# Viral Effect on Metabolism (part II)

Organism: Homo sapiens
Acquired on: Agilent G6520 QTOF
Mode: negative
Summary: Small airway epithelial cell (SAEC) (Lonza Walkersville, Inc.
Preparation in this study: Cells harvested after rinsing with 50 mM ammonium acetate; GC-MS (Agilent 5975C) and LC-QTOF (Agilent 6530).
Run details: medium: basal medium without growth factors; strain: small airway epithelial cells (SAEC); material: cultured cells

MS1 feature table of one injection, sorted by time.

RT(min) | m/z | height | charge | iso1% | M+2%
4.15 | 447.270 | 1.2e3 | - | - | -
4.15 | 277.052 | 1.1e3 | - | - | -
4.15 | 286.047 | 9.7e2 | - | - | -
4.17 | 270.215 | 1.4e3 | - | - | -
4.17 | 195.048 | 1.2e3 | - | - | -
4.17 | 192.071 | 1.1e3 | - | - | -
4.17 | 279.231 | 1.0e3 | - | - | -
4.18 | 325.018 | 1.9e3 | - | - | -
4.18 | 276.046 | 1.4e3 | - | - | -
4.20 | 213.186 | 3.0e3 | 1 | 22 | -
4.20 | 481.258 | 2.4e3 | - | - | -
4.20 | 174.041 | 2.4e3 | - | - | -
4.20 | 248.048 | 2.3e3 | - | - | -
4.20 | 413.120 | 1.8e3 | - | - | -
4.20 | 311.217 | 1.2e3 | - | - | -
4.22 | 351.096 | 1.6e3 | - | - | -
4.22 | 316.063 | 1.4e3 | - | - | -
4.22 | 132.997 | 1.4e3 | - | - | -
4.22 | 334.140 | 1.3e3 | - | - | -
4.23 | 220.065 | 2.3e3 | - | - | -
4.23 | 394.191 | 2.2e3 | - | - | -
4.25 | 194.056 | 1.7e3 | - | - | -
4.25 | 235.043 | 1.4e3 | - | - | -
4.25 | 117.005 | 1.3e3 | - | - | -
4.25 | 233.001 | 1.3e3 | - | - | -
4.25 | 312.019 | 1.2e3 | - | - | -
4.25 | 255.375 | 1.2e3 | - | - | -
4.27 | 250.022 | 2.2e3 | - | - | -
4.27 | 152.040 | 2.1e3 | - | - | -
4.27 | 116.963 | 1.8e3 | - | - | -
4.28 | 325.018 | 2.2e3 | - | - | -
4.28 | 291.101 | 2.1e3 | - | - | -
4.28 | 70.067 | 2.0e3 | - | - | -
4.28 | 420.137 | 1.7e3 | - | - | -
4.28 | 315.106 | 1.4e3 | - | - | -
4.28 | 258.154 | 1.3e3 | - | - | -
4.28 | 199.079 | 1.0e3 | - | - | -
4.32 | 337.241 | 2.5e3 | - | - | -
4.32 | 172.038 | 1.8e3 | - | - | -
4.32 | 275.054 | 1.6e3 | - | - | -
4.32 | 293.179 | 1.6e3 | - | - | -
4.32 | 1037.072 | 1.1e3 | - | - | -
4.32 | 691.975 | 9.8e2 | - | - | -
4.33 | 410.185 | 2.0e3 | - | - | -
4.33 | 263.047 | 1.8e3 | - | - | -
4.35 | 337.243 | 2.3e3 | - | - | -
4.35 | 372.109 | 1.5e3 | - | - | -
4.35 | 269.131 | 1.4e3 | - | - | -
4.37 | 212.066 | 2.4e3 | - | - | -
4.37 | 344.158 | 2.4e3 | - | - | -
4.37 | 355.151 | 2.1e3 | - | - | -
4.37 | 237.091 | 1.7e3 | - | - | -
4.37 | 362.107 | 1.4e3 | - | - | -
4.37 | 347.008 | 1.3e3 | - | - | -
4.37 | 433.295 | 1.1e3 | - | - | -
4.37 | 296.287 | 1.0e3 | - | - | -
4.38 | 330.078 | 2.1e3 | - | - | -
4.38 | 276.049 | 1.6e3 | - | - | -
4.38 | 397.157 | 1.4e3 | - | - | -
4.38 | 327.158 | 1.3e3 | - | - | -
4.38 | 157.071 | 1.1e3 | - | - | -
4.40 | 272.108 | 2.1e3 | - | - | -
4.40 | 115.070 | 1.9e3 | - | - | -
4.40 | 200.174 | 1.6e3 | - | - | -
4.40 | 245.139 | 1.4e3 | - | - | -
4.42 | 357.149 | 1.7e3 | - | - | -
4.42 | 316.062 | 1.5e3 | - | - | -
4.42 | 367.100 | 1.3e3 | - | - | -
4.43 | 269.232 | 1.5e3 | - | - | -
4.43 | 373.171 | 1.3e3 | - | - | -
4.43 | 427.318 | 1.3e3 | - | - | -
4.43 | 341.030 | 1.2e3 | - | - | -
4.43 | 117.006 | 1.0e3 | - | - | -
4.43 | 386.126 | 9.6e2 | - | - | -
4.45 | 355.146 | 2.1e3 | - | - | -
4.45 | 325.183 | 1.7e3 | - | - | -
4.45 | 222.039 | 1.4e3 | - | - | -
4.45 | 233.001 | 1.4e3 | - | - | -
4.45 | 255.376 | 1.2e3 | - | - | -
4.45 | 297.029 | 1.1e3 | - | - | -
4.45 | 316.110 | 1.0e3 | - | - | -
4.47 | 250.024 | 2.5e3 | - | - | -
4.47 | 262.072 | 2.0e3 | - | - | -
4.47 | 273.104 | 1.6e3 | - | - | -
4.47 | 358.153 | 1.6e3 | - | - | -
4.47 | 150.043 | 1.5e3 | - | - | -
4.47 | 883.001 | 1.1e3 | - | - | -
4.47 | 956.974 | 9.8e2 | - | - | -
4.48 | 377.084 | 2.7e3 | - | - | -
4.48 | 345.089 | 2.1e3 | - | - | -
4.48 | 326.127 | 1.4e3 | - | - | -
4.48 | 183.009 | 1.2e3 | - | - | -
4.48 | 388.815 | 1.1e3 | - | - | -
4.48 | 279.192 | 1.1e3 | - | - | -
4.48 | 373.103 | 9.9e2 | - | - | -
4.50 | 271.227 | 2.9e3 | - | - | -
4.50 | 263.104 | 1.1e3 | - | - | -
4.50 | 327.997 | 1.0e3 | - | - | -
4.50 | 383.120 | 9.6e2 | - | - | -
4.52 | 334.091 | 1.1e3 | - | - | -
4.52 | 416.266 | 1.0e3 | - | - | -
4.53 | 359.123 | 1.0e3 | - | - | -
4.55 | 272.102 | 1.6e3 | - | - | -
4.57 | 379.083 | 1.0e3 | - | - | -
4.58 | 194.055 | 1.5e3 | - | - | -
4.60 | 271.026 | 1.1e3 | - | - | -
4.63 | 351.094 | 1.9e3 | - | - | -
4.63 | 330.080 | 1.3e3 | - | - | -
4.63 | 221.075 | 1.0e3 | - | - | -
4.65 | 233.002 | 1.8e3 | - | - | -
4.65 | 347.012 | 1.2e3 | - | - | -
4.65 | 352.852 | 1.1e3 | - | - | -
4.67 | 269.245 | 1.4e3 | - | - | -
4.68 | 130.993 | 2.0e3 | - | - | -
4.68 | 369.113 | 1.2e3 | - | - | -
4.68 | 125.017 | 1.2e3 | - | - | -
4.68 | 265.025 | 1.0e3 | - | - | -
4.70 | 294.120 | 1.3e3 | - | - | -
4.70 | 287.102 | 1.2e3 | - | - | -
4.72 | 202.053 | 2.5e3 | - | - | -
4.72 | 135.971 | 1.2e3 | - | - | -
4.73 | 430.974 | 1.8e3 | - | - | -
4.73 | 268.155 | 1.1e3 | - | - | -
4.73 | 258.921 | 1.1e3 | - | - | -
4.73 | 237.017 | 1.0e3 | - | - | -
4.75 | 341.033 | 1.2e3 | - | - | -
4.75 | 186.974 | 9.6e2 | - | - | -
4.77 | 275.105 | 2.0e3 | - | - | -
4.77 | 359.118 | 1.2e3 | - | - | -
4.78 | 221.014 | 2.2e3 | - | - | -
4.80 | 297.148 | 1.1e3 | - | - | -
4.82 | 115.066 | 2.8e3 | - | - | -
4.82 | 171.007 | 1.3e3 | - | - | -
4.82 | 173.958 | 1.2e3 | - | - | -
4.82 | 245.023 | 9.6e2 | - | - | -
4.83 | 255.029 | 1.7e3 | - | - | -
4.83 | 344.981 | 1.5e3 | - | - | -
4.83 | 194.056 | 1.5e3 | - | - | -
4.83 | 125.014 | 1.4e3 | - | - | -
4.83 | 183.012 | 1.3e3 | - | - | -
4.83 | 334.143 | 1.1e3 | - | - | -
4.85 | 241.032 | 1.4e3 | - | - | -
4.85 | 237.014 | 1.0e3 | - | - | -
4.87 | 894.944 | 1.5e3 | - | - | -
4.87 | 307.012 | 1.3e3 | - | - | -
4.87 | 204.914 | 9.7e2 | - | - | -
4.88 | 365.109 | 1.7e3 | - | - | -
4.88 | 165.022 | 1.2e3 | - | - | -
4.88 | 244.985 | 1.1e3 | - | - | -
4.88 | 448.262 | 1.0e3 | - | - | -
4.90 | 261.057 | 2.9e3 | - | - | -
4.90 | 132.996 | 1.5e3 | - | - | -
4.90 | 397.137 | 9.9e2 | - | - | -
4.92 | 433.293 | 1.6e3 | - | - | -
4.92 | 315.251 | 1.1e3 | - | - | -
4.93 | 147.045 | 3.0e3 | - | - | -
4.93 | 316.109 | 1.6e3 | - | - | -
4.93 | 340.137 | 1.3e3 | - | - | -
4.93 | 894.951 | 1.3e3 | - | - | -
4.95 | 376.142 | 2.3e3 | - | - | -
4.95 | 444.971 | 2.0e3 | - | - | -
4.95 | 171.009 | 1.9e3 | - | - | -
4.95 | 242.077 | 1.1e3 | - | - | -
4.95 | 1149.690 | 1.0e3 | - | - | -
4.95 | 237.086 | 1.0e3 | - | - | -
4.97 | 263.043 | 2.3e3 | - | - | -
4.97 | 330.985 | 2.1e3 | - | - | -
4.97 | 130.083 | 1.9e3 | - | - | -
4.97 | 386.821 | 1.1e3 | - | - | -
4.98 | 271.023 | 1.3e3 | - | - | -
4.98 | 341.112 | 1.1e3 | - | - | -
4.98 | 164.187 | 9.9e2 | - | - | -
4.98 | 289.075 | 9.8e2 | - | - | -
5.00 | 390.147 | 1.4e3 | - | - | -
5.00 | 339.199 | 1.2e3 | - | - | -
5.02 | 234.047 | 1.5e3 | - | - | -
5.02 | 390.153 | 1.3e3 | - | - | -
5.02 | 423.097 | 1.3e3 | - | - | -
5.02 | 150.041 | 1.3e3 | - | - | -
5.02 | 194.987 | 1.3e3 | - | - | -
5.02 | 433.287 | 1.2e3 | - | - | -
5.02 | 362.109 | 9.7e2 | - | - | -
5.03 | 433.145 | 9.6e2 | - | - | -
5.05 | 372.108 | 1.5e3 | - | - | -
5.05 | 318.093 | 1.4e3 | - | - | -
5.05 | 480.969 | 1.4e3 | - | - | -
5.05 | 188.036 | 1.3e3 | - | - | -
5.07 | 154.050 | 1.1e3 | - | - | -
5.08 | 149.044 | 1.8e3 | - | - | -
5.08 | 119.135 | 1.4e3 | - | - | -
5.08 | 388.814 | 1.2e3 | - | - | -
5.08 | 580.963 | 1.0e3 | - | - | -
5.08 | 407.173 | 1.0e3 | - | - | -
5.10 | 316.114 | 1.3e3 | - | - | -
5.10 | 366.052 | 9.7e2 | - | - | -
5.12 | 360.116 | 2.5e3 | - | - | -
5.12 | 142.066 | 1.6e3 | - | - | -
5.12 | 374.126 | 1.6e3 | - | - | -
5.12 | 622.309 | 1.5e3 | - | - | -
5.12 | 301.068 | 1.4e3 | - | - | -
5.12 | 235.000 | 9.9e2 | - | - | -
5.13 | 130.075 | 1.3e3 | - | - | -
5.13 | 583.342 | 9.8e2 | - | - | -
5.13 | 205.159 | 9.7e2 | - | - | -
5.15 | 1167.700 | 2.4e3 | 1 | 70 | -
5.15 | 594.962 | 1.8e3 | - | - | -
5.15 | 401.114 | 1.8e3 | - | - | -
5.15 | 623.318 | 1.5e3 | - | - | -
5.15 | 347.008 | 1.3e3 | - | - | -
5.15 | 347.080 | 9.9e2 | - | - | -
5.17 | 330.982 | 2.5e3 | - | - | -
5.17 | 265.045 | 1.4e3 | - | - | -
5.17 | 870.621 | 1.1e3 | - | - | -
5.17 | 581.367 | 1.0e3 | - | - | -
5.18 | 601.325 | 1.7e3 | - | - | -
5.18 | 220.065 | 1.5e3 | - | - | -
5.18 | 864.571 | 1.1e3 | - | - | -
5.18 | 258.923 | 9.9e2 | - | - | -
5.20 | 347.012 | 1.1e3 | - | - | -
5.22 | 276.047 | 1.2e3 | - | - | -
5.22 | 328.138 | 1.2e3 | - | - | -
5.22 | 1169.712 | 1.1e3 | - | - | -
5.22 | 365.112 | 1.1e3 | - | - | -
5.22 | 374.123 | 1.1e3 | - | - | -
5.23 | 352.036 | 1.5e3 | - | - | -
5.23 | 237.090 | 1.3e3 | - | - | -
5.23 | 798.565 | 9.6e2 | - | - | -
5.25 | 837.544 | 1.9e3 | - | - | -
5.25 | 744.952 | 1.7e3 | - | - | -
5.25 | 232.922 | 1.1e3 | - | - | -
5.25 | 116.998 | 1.0e3 | - | - | -
5.27 | 345.090 | 2.1e3 | - | - | -
5.27 | 394.974 | 2.0e3 | - | - | -
5.27 | 119.135 | 1.4e3 | - | - | -
5.27 | 530.965 | 1.2e3 | - | - | -
5.27 | 210.921 | 1.0e3 | - | - | -
5.27 | 798.558 | 9.8e2 | - | - | -
5.28 | 243.171 | 1.6e3 | - | - | -
5.28 | 171.102 | 1.1e3 | - | - | -
5.28 | 316.061 | 1.1e3 | - | - | -
5.28 | 250.033 | 1.0e3 | - | - | -
5.30 | 571.288 | 2.0e3 | - | - | -
5.30 | 817.577 | 1.3e3 | 1 | 52 | -
5.30 | 198.073 | 1.0e3 | - | - | -
5.32 | 834.524 | 2.2e3 | 1 | 62 | -
5.32 | 293.096 | 1.7e3 | - | - | -
5.33 | 129.090 | 2.4e3 | - | - | -
5.33 | 205.053 | 2.0e3 | - | - | -
5.33 | 229.155 | 1.7e3 | - | - | -
5.33 | 433.292 | 1.6e3 | - | - | -
5.33 | 194.986 | 1.2e3 | - | - | -
5.35 | 339.033 | 2.9e3 | - | - | -
5.35 | 248.051 | 1.6e3 | - | - | -
5.35 | 307.011 | 1.3e3 | - | - | -
5.35 | 351.094 | 1.3e3 | - | - | -
5.35 | 262.073 | 1.2e3 | - | - | -
5.35 | 165.019 | 1.1e3 | - | - | -
5.35 | 365.109 | 1.0e3 | - | - | -
5.37 | 494.968 | 1.9e3 | - | - | -
5.37 | 423.094 | 1.2e3 | - | - | -
5.37 | 265.031 | 1.1e3 | - | - | -
5.38 | 330.980 | 2.7e3 | - | - | -
5.38 | 261.056 | 2.1e3 | - | - | -
5.38 | 194.939 | 1.5e3 | - | - | -
5.38 | 832.511 | 1.0e3 | 1 | 51 | -
5.40 | 248.048 | 2.0e3 | - | - | -
5.42 | 327.019 | 1.5e3 | - | - | -
5.42 | 344.983 | 1.4e3 | - | - | -
5.43 | 341.031 | 1.4e3 | - | - | -
5.43 | 276.048 | 1.2e3 | - | - | -
5.45 | 774.556 | 1.4e3 | 1 | 56 | -
5.47 | 174.059 | 1.9e3 | - | - | -
5.47 | 772.546 | 1.3e3 | 1 | 58 | -
5.47 | 212.074 | 1.0e3 | - | - | -
5.48 | 194.984 | 1.3e3 | - | - | -
5.48 | 195.046 | 9.9e2 | - | - | -
5.48 | 208.933 | 9.8e2 | - | - | -
5.50 | 257.046 | 1.6e3 | - | - | -
5.50 | 279.080 | 1.5e3 | - | - | -
5.50 | 432.259 | 1.0e3 | - | - | -
5.52 | 826.499 | 1.6e3 | 1 | 53 | -
5.52 | 341.028 | 1.2e3 | - | - | -
5.52 | 354.853 | 1.1e3 | - | - | -
5.52 | 806.487 | 9.8e2 | - | - | -
5.53 | 824.485 | 1.4e3 | 1 | 52 | -
5.53 | 194.939 | 1.3e3 | - | - | -
5.53 | 262.075 | 1.1e3 | - | - | -
5.55 | 301.073 | 1.1e3 | - | - | -
5.58 | 115.041 | 1.2e3 | - | - | -
5.58 | 419.238 | 1.0e3 | - | - | -
5.60 | 372.111 | 1.5e3 | - | - | -
5.60 | 388.813 | 9.9e2 | - | - | -
5.62 | 248.050 | 1.3e3 | - | - | -
5.63 | 798.469 | 1.6e3 | - | - | -
5.63 | 243.173 | 9.9e2 | - | - | -
5.67 | 744.517 | 1.7e3 | - | - | -
5.67 | 433.291 | 1.3e3 | - | - | -
5.67 | 279.085 | 1.1e3 | - | - | -
5.68 | 275.106 | 1.6e3 | - | - | -
5.70 | 244.985 | 1.1e3 | - | - | -
5.72 | 780.479 | 2.0e3 | - | - | -
5.72 | 258.920 | 1.1e3 | - | - | -
5.73 | 366.052 | 1.8e3 | - | - | -
5.77 | 269.247 | 1.6e3 | - | - | -
5.77 | 781.479 | 1.3e3 | - | - | -
5.78 | 137.027 | 1.3e3 | - | - | -
5.78 | 265.026 | 1.2e3 | - | - | -
5.80 | 365.264 | 1.8e3 | - | - | -
5.80 | 125.008 | 1.1e3 | - | - | -
5.82 | 352.038 | 1.7e3 | - | - | -
5.82 | 756.477 | 1.5e3 | 1 | 48 | -
5.82 | 347.007 | 1.2e3 | - | - | -
5.83 | 372.107 | 1.7e3 | - | - | -
5.83 | 719.504 | 1.4e3 | 1 | 33 | -
5.85 | 301.070 | 1.6e3 | - | - | -
5.85 | 194.984 | 1.3e3 | - | - | -
5.87 | 130.993 | 2.8e3 | - | - | -
5.87 | 263.043 | 1.8e3 | - | - | -
5.88 | 325.026 | 1.3e3 | - | - | -
5.90 | 194.054 | 1.1e3 | - | - | -
5.93 | 248.058 | 1.1e3 | - | - | -
5.93 | 135.034 | 9.6e2 | - | - | -
5.95 | 210.919 | 1.1e3 | - | - | -
5.98 | 755.460 | 1.3e3 | - | - | -
5.98 | 257.044 | 1.2e3 | - | - | -
6.00 | 754.463 | 1.3e3 | - | - | -
6.00 | 289.078 | 1.1e3 | - | - | -
6.02 | 262.073 | 1.3e3 | - | - | -
6.02 | 730.463 | 1.3e3 | 1 | 49 | -
6.02 | 351.091 | 1.0e3 | - | - | -
6.03 | 203.079 | 1.3e3 | - | - | -
6.05 | 343.083 | 1.0e3 | - | - | -
6.07 | 183.008 | 1.4e3 | - | - | -
6.07 | 232.921 | 1.3e3 | - | - | -
6.07 | 301.070 | 1.2e3 | - | - | -
6.08 | 380.977 | 1.8e3 | - | - | -
6.08 | 386.817 | 1.1e3 | - | - | -
6.12 | 263.042 | 1.8e3 | - | - | -
6.12 | 194.058 | 1.2e3 | - | - | -
6.12 | 152.035 | 1.1e3 | - | - | -
6.15 | 444.972 | 1.7e3 | - | - | -
6.15 | 287.101 | 1.2e3 | - | - | -
6.15 | 173.957 | 1.2e3 | - | - | -
6.18 | 263.040 | 2.0e3 | - | - | -
6.18 | 291.102 | 1.1e3 | - | - | -
6.18 | 258.922 | 1.1e3 | - | - | -
6.20 | 115.076 | 2.0e3 | - | - | -
6.20 | 248.052 | 1.5e3 | - | - | -
6.20 | 232.925 | 1.4e3 | - | - | -
6.22 | 210.916 | 1.3e3 | - | - | -
6.23 | 255.027 | 2.5e3 | - | - | -
6.23 | 305.025 | 1.3e3 | - | - | -
6.25 | 204.913 | 1.8e3 | - | - | -
6.27 | 257.046 | 1.7e3 | - | - | -
6.27 | 194.985 | 1.4e3 | - | - | -
6.27 | 352.857 | 9.9e2 | - | - | -
6.28 | 289.072 | 1.5e3 | - | - | -
6.28 | 134.973 | 1.3e3 | - | - | -
6.28 | 347.012 | 1.1e3 | - | - | -
6.28 | 237.090 | 1.1e3 | - | - | -
6.30 | 180.991 | 2.8e3 | - | - | -
6.30 | 164.035 | 2.3e3 | - | - | -
6.30 | 136.937 | 2.2e3 | - | - | -
6.30 | 192.070 | 1.5e3 | - | - | -
6.30 | 311.168 | 1.3e3 | - | - | -
6.30 | 229.155 | 1.1e3 | - | - | -
6.30 | 116.997 | 1.1e3 | - | - | -
6.32 | 263.044 | 2.0e3 | - | - | -
6.32 | 844.946 | 1.9e3 | 1 | 22 | -
6.32 | 234.999 | 9.9e2 | - | - | -
6.33 | 176.983 | 1.9e3 | - | - | -
6.33 | 271.009 | 1.3e3 | - | - | -
6.33 | 262.071 | 1.2e3 | - | - | -
6.33 | 232.921 | 1.1e3 | - | - | -
6.35 | 263.040 | 2.1e3 | - | - | -
6.35 | 341.031 | 1.3e3 | - | - | -
6.35 | 581.365 | 9.6e2 | - | - | -
6.38 | 351.094 | 1.2e3 | - | - | -
6.38 | 242.176 | 1.2e3 | - | - | -
6.38 | 156.952 | 1.1e3 | - | - | -
6.38 | 305.031 | 9.7e2 | - | - | -
6.42 | 138.942 | 1.9e3 | - | - | -
6.42 | 267.077 | 1.1e3 | - | - | -
6.42 | 258.920 | 9.8e2 | - | - | -
6.45 | 233.002 | 2.4e3 | - | - | -
6.45 | 365.110 | 1.3e3 | - | - | -
6.45 | 344.987 | 9.7e2 | - | - | -
6.48 | 271.018 | 1.1e3 | - | - | -
6.50 | 316.061 | 1.1e3 | - | - | -
6.52 | 269.043 | 1.4e3 | - | - | -
6.52 | 352.858 | 1.2e3 | - | - | -
6.52 | 269.244 | 1.1e3 | - | - | -
6.52 | 339.196 | 9.7e2 | - | - | -
6.55 | 289.076 | 1.1e3 | - | - | -
6.57 | 183.007 | 1.2e3 | - | - | -
6.58 | 194.057 | 1.3e3 | - | - | -
6.60 | 330.979 | 2.5e3 | - | - | -
6.60 | 327.015 | 1.5e3 | - | - | -
6.62 | 307.014 | 1.7e3 | - | - | -
6.63 | 165.024 | 9.7e2 | - | - | -
